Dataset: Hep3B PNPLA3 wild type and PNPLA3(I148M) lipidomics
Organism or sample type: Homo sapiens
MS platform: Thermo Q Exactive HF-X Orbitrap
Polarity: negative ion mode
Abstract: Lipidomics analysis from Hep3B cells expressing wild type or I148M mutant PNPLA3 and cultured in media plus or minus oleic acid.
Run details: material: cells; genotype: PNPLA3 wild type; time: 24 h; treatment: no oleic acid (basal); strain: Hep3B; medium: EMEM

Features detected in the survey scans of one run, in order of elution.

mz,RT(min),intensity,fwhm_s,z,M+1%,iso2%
937.675,16.19,1.4e5,20,-,-,-
1150.783,16.19,1.2e5,7,1,89,37
224.880,16.19,7.6e4,40,-,-,-
698.586,16.19,7.1e4,5,-,-,-
808.667,16.19,6.8e4,5,-,-,-
629.443,16.19,6.1e4,74,1,64,-
713.537,16.19,5.2e4,13,-,-,-
1332.760,16.19,4.6e4,6,-,-,-
299.259,16.19,3.8e4,14,-,-,-
699.495,16.22,3.7e4,18,-,-,-
1206.809,16.23,1.5e5,6,1,66,33
752.603,16.23,1.0e5,6,1,38,-
812.664,16.23,3.7e4,6,-,-,-
764.603,16.25,2.3e5,7,1,52,-
696.615,16.25,1.4e5,6,1,44,-
684.615,16.25,6.8e4,6,-,-,-
778.641,16.25,6.7e4,12,-,-,-
715.615,16.26,5.1e4,33,-,-,-
275.076,16.26,3.8e4,44,-,-,-
241.996,16.29,1.1e5,16,-,-,-
987.633,16.31,7.7e4,18,1,82,-
640.590,16.31,5.7e4,6,-,-,-
943.712,16.31,4.0e4,7,-,-,-
927.671,16.32,1.6e5,16,1,32,-
1055.621,16.32,5.1e4,19,1,73,-
772.608,16.34,3.5e5,5,1,54,15
797.655,16.34,2.9e5,14,1,50,20
868.689,16.34,1.6e5,6,1,56,-
669.579,16.34,6.5e4,12,-,-,-
847.648,16.34,6.4e4,12,1,58,-
750.586,16.34,6.1e4,5,1,52,-
606.583,16.34,5.3e4,10,-,-,-
1197.612,16.34,4.8e4,18,1,65,-
694.595,16.34,4.6e4,9,-,-,-
708.577,16.34,4.5e4,7,-,-,-
941.637,16.34,3.8e4,16,-,-,-
683.602,16.34,3.8e4,5,-,-,-
993.651,16.35,2.5e5,15,1,54,24
912.670,16.35,1.3e5,39,-,-,-
710.628,16.35,1.0e5,5,1,46,-
642.560,16.35,8.6e4,8,1,60,44
894.619,16.35,8.4e4,9,1,48,-
1129.624,16.35,7.6e4,15,1,51,-
971.655,16.35,4.4e4,14,1,82,-
818.592,16.35,4.1e4,14,1,55,-
1191.594,16.35,3.7e4,14,-,-,-
778.618,16.37,7.3e4,5,1,63,-
1061.637,16.38,1.1e5,19,-,-,-
1051.827,16.40,1.1e5,6,1,66,24
1102.723,16.40,6.7e4,7,1,63,-
742.633,16.40,5.5e4,55,-,-,-
734.593,16.40,5.1e4,7,-,-,-
920.637,16.40,4.1e4,13,-,-,-
983.840,16.41,1.1e5,7,1,75,-
988.731,16.41,5.6e4,8,1,75,-
666.604,16.41,5.6e4,5,-,-,-
525.489,16.41,4.1e4,10,-,-,-
362.941,16.41,4.1e4,45,-,-,-
792.615,16.41,3.8e4,14,-,-,-
1175.816,16.43,5.5e4,5,1,62,-
248.973,16.44,1.9e5,66,-,-,-
850.633,16.44,1.2e5,8,1,56,-
1221.820,16.44,1.0e5,7,1,86,34
812.619,16.46,1.6e5,10,-,-,-
1170.766,16.46,1.1e5,6,1,80,59
779.550,16.46,4.5e4,4,-,-,-
1197.784,16.46,4.4e4,5,1,94,-
830.608,16.47,3.1e5,6,1,56,-
1134.786,16.47,2.4e5,5,1,71,20
1316.767,16.47,1.8e5,5,1,75,25
1384.754,16.47,6.0e4,5,1,69,-
1264.751,16.47,5.1e4,5,1,77,-
1310.749,16.47,4.0e4,4,-,-,-
939.680,16.49,7.4e4,24,-,-,-
682.594,16.50,6.1e4,7,1,60,-
593.588,16.50,4.0e4,46,-,-,-
898.592,16.50,3.8e4,6,-,-,-
910.659,16.52,2.8e5,7,1,51,-
646.614,16.52,3.9e4,4,-,-,-
632.599,16.53,1.2e5,6,1,59,-
695.595,16.53,9.4e4,6,1,57,-
312.172,16.53,4.1e4,51,-,-,-
978.645,16.53,4.0e4,5,-,-,-
249.034,16.53,3.9e4,6,-,-,-
753.532,16.53,3.8e4,5,-,-,-
874.700,16.55,2.4e5,5,1,42,16
668.577,16.55,1.6e5,5,1,56,41
796.667,16.55,7.8e4,6,-,-,-
792.581,16.55,6.8e4,5,1,76,-
898.699,16.56,8.3e4,6,1,67,-
736.586,16.56,7.5e4,20,-,-,-
863.638,16.56,5.0e4,5,-,-,-
242.994,16.56,4.1e4,23,-,-,-
711.560,16.56,4.0e4,12,-,-,-
248.889,16.58,3.7e4,17,-,-,-
730.577,16.59,1.5e5,7,1,49,-
650.610,16.59,3.9e4,4,-,-,-
776.602,16.61,1.2e5,5,1,37,-
708.615,16.61,1.0e5,6,-,-,-
662.610,16.61,5.4e4,5,-,-,-
229.906,16.61,4.1e4,24,-,-,-
824.618,16.62,2.6e5,8,1,61,19
786.602,16.65,1.7e5,11,-,-,-
624.593,16.67,2.8e5,5,1,36,-
1397.887,16.67,8.8e4,7,1,67,-
728.641,16.68,2.8e5,5,1,51,-
796.629,16.68,2.5e5,5,-,-,-
848.617,16.68,2.2e5,6,1,40,-
666.604,16.68,1.9e5,5,1,60,-
874.655,16.68,7.8e4,9,-,-,-
682.631,16.68,4.9e4,5,-,-,-
559.440,16.68,4.3e4,15,-,-,-
778.658,16.70,1.4e5,5,1,48,-
697.961,16.70,1.3e5,5,-,-,-
787.606,16.70,1.1e5,12,-,-,-
718.615,16.70,1.0e5,5,-,-,-
288.936,16.70,7.3e4,17,-,-,-
760.998,16.70,6.9e4,5,-,-,-
513.451,16.70,6.3e4,4,-,-,-
688.331,16.70,5.7e4,4,-,-,-
302.829,16.70,5.5e4,9,-,-,-
486.003,16.70,4.4e4,5,-,-,-
790.561,16.70,4.3e4,9,-,-,-
243.160,16.70,3.8e4,17,-,-,-
1330.212,16.72,1.6e5,5,1,58,-
214.409,16.72,1.5e5,6,-,-,-
1340.240,16.72,1.5e5,5,1,81,-
687.340,16.72,1.1e5,5,-,-,-
496.482,16.72,9.7e4,113,-,-,-
203.060,16.72,9.2e4,211,-,-,-
1087.731,16.72,6.4e4,7,-,-,-
766.759,16.72,6.0e4,4,-,-,-
203.941,16.72,5.6e4,15,-,-,-
588.898,16.72,5.5e4,49,-,-,-
754.532,16.72,5.3e4,5,-,-,-
493.462,16.72,4.1e4,12,-,-,-
773.645,16.72,3.9e4,25,-,-,-
209.118,16.72,3.7e4,14,-,-,-
654.605,16.73,1.2e5,5,-,-,-
473.282,16.73,9.6e4,12,-,-,-
719.586,16.73,8.7e4,16,-,-,-
722.591,16.73,8.0e4,7,-,-,-
1210.804,16.73,6.6e4,7,-,-,-
859.630,16.73,6.0e4,11,-,-,-
1086.730,16.73,5.1e4,6,-,-,-
400.909,16.73,4.4e4,9,-,-,-
981.650,16.74,1.2e5,16,1,64,-
1049.638,16.74,7.0e4,17,-,-,-
876.649,16.74,6.1e4,5,-,-,-
242.994,16.76,5.1e4,5,-,-,-
1043.621,16.76,4.3e4,15,-,-,-
862.656,16.77,9.8e4,4,1,56,58
830.593,16.77,9.4e4,38,1,43,-
850.632,16.77,9.3e4,8,-,-,-
781.609,16.77,8.2e4,5,-,-,-
1125.850,16.77,8.1e4,7,1,76,62
1001.842,16.77,7.4e4,5,-,-,-
705.576,16.77,7.2e4,53,-,-,-
732.592,16.77,6.4e4,10,-,-,-
826.677,16.79,3.1e5,6,1,57,15
940.671,16.79,2.7e5,5,1,63,22
785.653,16.79,1.6e5,16,1,49,-
991.903,16.79,1.0e5,7,1,76,-
1059.891,16.79,8.8e4,6,1,83,-
770.574,16.79,6.0e4,63,-,-,-
778.559,16.79,4.9e4,54,-,-,-
638.593,16.79,3.8e4,17,-,-,-
1131.762,16.81,5.0e4,5,-,-,-
723.594,16.81,4.9e4,6,-,-,-
721.587,16.81,4.2e4,34,-,-,-
248.945,16.81,4.1e4,5,-,-,-
658.477,16.81,3.7e4,18,-,-,-
758.607,16.82,1.5e5,8,1,46,-
1182.809,16.82,4.1e4,4,-,-,-
212.964,16.82,3.9e4,33,-,-,-
882.704,16.85,2.4e5,6,1,51,27
975.633,16.85,4.4e4,12,-,-,-
314.112,16.85,4.4e4,78,-,-,-
385.939,16.85,4.1e4,29,-,-,-
900.646,16.86,9.7e4,5,1,60,-
764.586,16.86,7.0e4,4,1,59,-
950.689,16.86,6.2e4,8,-,-,-
741.652,16.88,1.0e5,8,-,-,-
858.627,16.88,7.8e4,36,-,-,-
640.580,16.88,7.3e4,4,-,-,-
752.641,16.88,6.0e4,5,-,-,-
851.638,16.88,4.9e4,11,-,-,-
1117.625,16.88,4.2e4,15,-,-,-
809.640,16.89,1.1e5,6,1,62,-
708.609,16.89,6.4e4,6,-,-,-
227.981,16.91,4.8e4,20,-,-,-
742.658,16.92,4.3e4,5,-,-,-
812.619,16.92,3.8e4,10,-,-,-
368.961,16.94,7.9e4,46,-,-,-
764.606,16.94,6.2e4,8,-,-,-
248.945,16.94,4.2e4,15,-,-,-
1083.763,16.96,1.4e5,10,1,70,28
824.619,16.96,1.4e5,7,-,-,-
1057.748,16.96,1.3e5,12,1,76,29
894.620,16.96,9.6e4,8,1,50,-
782.611,16.96,5.2e4,25,-,-,-
348.954,16.96,5.0e4,33,-,-,-
696.611,16.97,6.1e4,8,-,-,-
796.630,16.97,4.4e4,9,-,-,-
748.608,16.99,2.4e5,6,1,40,14
680.620,16.99,2.3e5,6,1,37,14
1194.809,16.99,1.5e5,6,1,79,20
697.612,16.99,5.4e4,6,-,-,-
723.627,16.99,4.0e4,6,-,-,-
706.636,17.00,3.2e5,7,1,49,21
774.623,17.00,2.9e5,6,1,45,17
936.671,17.00,5.0e4,15,-,-,-
241.996,17.02,1.0e5,34,-,-,-
778.638,17.02,5.8e4,17,-,-,-
297.059,17.02,3.7e4,19,-,-,-
763.604,17.03,9.0e4,16,-,-,-
942.620,17.05,1.3e5,7,1,59,-
847.662,17.06,2.6e5,4,1,65,41
873.677,17.06,2.3e5,4,1,54,22
970.666,17.06,1.3e5,5,1,78,-
983.731,17.06,6.8e4,13,-,-,-
861.594,17.06,5.9e4,21,-,-,-
840.621,17.06,5.4e4,31,-,-,-
1097.860,17.06,4.4e4,6,-,-,-
992.663,17.08,2.0e5,5,1,58,-
747.616,17.08,1.9e5,57,-,-,-
764.624,17.08,7.4e4,5,-,-,-
1060.649,17.08,6.5e4,4,-,-,-
674.484,17.08,4.7e4,34,-,-,-
468.897,17.08,4.2e4,4,-,-,-
766.618,17.09,1.8e5,6,1,52,-
452.923,17.09,1.0e5,50,-,-,-
771.639,17.09,8.4e4,6,1,53,44
288.140,17.09,4.6e4,18,-,-,-
815.563,17.09,4.0e4,27,-,-,-
582.880,17.09,4.0e4,32,-,-,-
826.562,17.09,3.7e4,12,-,-,-
698.631,17.11,1.4e5,5,1,45,-
778.610,17.11,9.8e4,5,1,49,-
953.694,17.11,6.5e4,17,1,61,-
858.626,17.11,4.7e4,20,-,-,-
244.985,17.13,1.2e5,517,-,-,-
736.585,17.13,1.1e5,7,-,-,-
1411.904,17.13,9.7e4,8,1,66,-
778.655,17.13,7.1e4,5,-,-,-
664.626,17.13,5.5e4,5,-,-,-
229.906,17.13,5.5e4,15,-,-,-
984.736,17.13,5.3e4,11,-,-,-
697.963,17.13,4.7e4,5,-,-,-
936.592,17.13,4.6e4,6,-,-,-
312.172,17.13,4.5e4,46,-,-,-
207.931,17.13,4.3e4,9,-,-,-
248.888,17.13,4.1e4,35,-,-,-
212.910,17.14,3.1e5,49,-,-,-
232.986,17.14,1.8e5,57,-,-,-
1009.747,17.14,1.1e5,13,1,61,-
244.900,17.14,9.3e4,47,-,-,-
920.676,17.14,9.0e4,19,1,76,-
744.597,17.14,5.7e4,20,-,-,-
275.076,17.14,5.1e4,45,-,-,-
687.338,17.14,4.9e4,5,-,-,-
988.703,17.14,4.0e4,9,-,-,-
868.605,17.16,1.3e5,7,1,55,-
742.631,17.16,5.1e4,23,-,-,-
843.593,17.17,1.7e5,32,-,-,-
838.633,17.17,4.7e4,5,-,-,-
1224.820,17.17,4.3e4,6,-,-,-
300.096,17.18,1.2e5,106,1,14,-
520.910,17.18,1.2e5,46,-,-,-
666.510,17.22,4.9e4,18,-,-,-
736.612,17.23,2.2e5,4,1,51,-
696.607,17.23,1.2e5,5,1,65,41
723.626,17.23,8.8e4,5,-,-,-
668.620,17.25,2.8e5,5,1,47,10
690.640,17.25,7.5e4,7,1,52,-
872.638,17.26,1.9e5,19,1,66,-
986.608,17.28,9.4e4,6,1,48,-
781.607,17.28,7.6e4,69,-,-,-
686.508,17.28,4.0e4,18,-,-,-
985.635,17.28,3.8e4,26,-,-,-
1035.762,17.28,3.7e4,5,-,-,-
918.618,17.29,2.6e5,5,1,47,22
820.646,17.29,1.2e5,18,-,-,-
695.637,17.29,1.1e5,5,-,-,-
973.671,17.29,8.8e4,13,1,62,-
524.513,17.29,8.1e4,101,-,-,-
481.332,17.29,7.7e4,15,1,42,-
727.647,17.29,6.7e4,13,-,-,-
1012.648,17.29,4.7e4,17,-,-,-
1742.370,17.29,4.6e4,11,-,-,-
474.286,17.29,4.1e4,14,-,-,-
214.923,17.29,3.8e4,18,-,-,-
989.650,17.31,1.6e5,15,1,53,-
1674.381,17.31,7.8e4,11,1,98,58
778.638,17.31,7.6e4,13,-,-,-
962.685,17.31,7.5e4,14,-,-,-
812.584,17.31,5.7e4,42,-,-,-
582.530,17.31,5.3e4,16,-,-,-
911.705,17.31,5.2e4,15,1,67,-
867.083,17.31,4.4e4,15,-,-,-
929.685,17.32,2.9e5,15,1,19,-
870.704,17.32,6.7e4,6,-,-,-
1193.610,17.32,6.5e4,14,-,-,-
539.505,17.32,5.9e4,60,-,-,-
847.667,17.32,5.2e4,14,-,-,-
757.647,17.32,4.5e4,14,-,-,-
956.657,17.32,4.4e4,20,-,-,-
1041.658,17.32,4.4e4,18,-,-,-
860.140,17.32,4.2e4,12,-,-,-
1261.596,17.32,4.1e4,17,-,-,-
373.050,17.32,4.0e4,11,-,-,-
1063.654,17.34,2.4e5,16,1,58,-
849.662,17.34,1.2e5,16,-,-,-
1125.849,17.34,9.8e4,7,1,84,34
685.505,17.34,8.2e4,31,-,-,-
710.650,17.34,7.4e4,12,-,-,-
567.536,17.34,7.2e4,37,-,-,-
1125.623,17.34,6.5e4,14,1,72,-
945.728,17.34,5.3e4,18,-,-,-
922.690,17.34,4.4e4,26,-,-,-
1811.358,17.34,4.4e4,4,-,-,-
788.618,17.34,4.3e4,7,-,-,-
285.909,17.34,4.1e4,14,-,-,-
852.394,17.34,4.0e4,11,-,-,-
239.129,17.34,4.0e4,32,-,-,-
991.903,17.35,2.0e5,7,1,60,28
1131.640,17.35,1.2e5,19,1,66,-
1029.869,17.35,1.1e5,14,1,39,-
1001.842,17.35,9.3e4,7,1,75,56
821.649,17.35,5.7e4,17,-,-,-
859.228,17.35,4.9e4,14,1,71,-
979.693,17.35,4.8e4,8,-,-,-
315.254,17.35,4.1e4,32,-,-,-
982.672,17.35,4.0e4,21,-,-,-
541.483,17.35,3.9e4,49,-,-,-
1059.889,17.37,1.5e5,7,1,77,29
1057.636,17.37,1.1e5,13,1,54,-
964.702,17.37,1.0e5,13,-,-,-
943.652,17.37,8.9e4,14,1,66,-
917.650,17.37,6.2e4,15,-,-,-
1079.628,17.37,4.6e4,17,1,88,-
1267.615,17.37,4.2e4,16,-,-,-
963.689,17.37,4.0e4,12,-,-,-
530.309,17.37,3.9e4,17,-,-,-
780.635,17.38,2.4e5,5,1,49,-
712.646,17.38,2.3e5,5,1,40,-
896.676,17.38,1.9e5,19,1,53,18
1208.825,17.38,1.2e5,8,1,76,39
1199.628,17.38,7.8e4,15,1,56,-
1008.897,17.38,5.2e4,15,-,-,-
762.628,17.40,1.1e5,4,-,-,-
1011.640,17.40,5.0e4,18,-,-,-
1109.646,17.40,4.3e4,12,-,-,-
313.238,17.40,3.9e4,53,-,-,-
523.509,17.41,2.2e5,138,-,-,-
732.613,17.41,2.1e5,5,1,45,-
965.705,17.41,5.8e4,19,-,-,-
863.658,17.41,5.7e4,22,-,-,-
946.732,17.41,4.7e4,16,-,-,-
634.614,17.42,3.3e5,6,1,30,-
509.494,17.42,2.8e5,121,1,36,-
876.685,17.42,5.4e4,9,-,-,-
826.633,17.44,3.5e5,8,1,63,18
697.610,17.44,2.6e5,7,1,53,20
840.649,17.44,5.5e4,6,-,-,-
297.059,17.44,4.6e4,26,-,-,-
894.619,17.44,4.4e4,7,-,-,-
801.678,17.44,4.2e4,13,-,-,-
710.629,17.46,3.0e5,5,1,59,-
778.615,17.46,2.9e5,5,1,48,-
794.597,17.46,1.6e5,8,1,71,-
668.620,17.46,1.1e5,5,1,36,-
700.601,17.47,4.2e4,4,-,-,-
1378.108,17.49,1.4e5,6,1,105,39
326.187,17.49,4.6e4,18,-,-,-
1300.092,17.49,4.0e4,4,1,114,69
249.032,17.49,3.9e4,23,-,-,-
1290.152,17.50,5.5e4,6,1,93,-
1097.859,17.50,3.7e4,11,-,-,-
862.654,17.52,1.0e5,22,-,-,-
662.610,17.52,6.6e4,4,-,-,-
764.604,17.53,6.5e4,6,1,43,-
870.704,17.56,2.2e5,6,1,52,-
250.964,17.56,6.3e4,29,-,-,-
1007.897,17.56,3.9e4,33,-,-,-
938.687,17.57,1.4e5,17,1,52,-
867.669,17.57,6.5e4,29,1,35,-
214.411,17.57,4.9e4,17,-,-,-
242.994,17.57,4.4e4,53,-,-,-
747.632,17.59,3.1e5,4,1,20,-
248.945,17.59,4.1e4,21,-,-,-
792.618,17.60,7.6e4,4,-,-,-
288.140,17.60,4.1e4,30,-,-,-
248.889,17.60,3.8e4,28,-,-,-
876.648,17.62,4.1e4,6,-,-,-
774.622,17.63,3.4e5,5,1,60,19
696.607,17.63,6.7e4,5,1,42,-
723.625,17.63,4.3e4,7,-,-,-
852.649,17.65,3.2e5,7,1,57,-
814.635,17.65,1.8e5,9,1,62,20
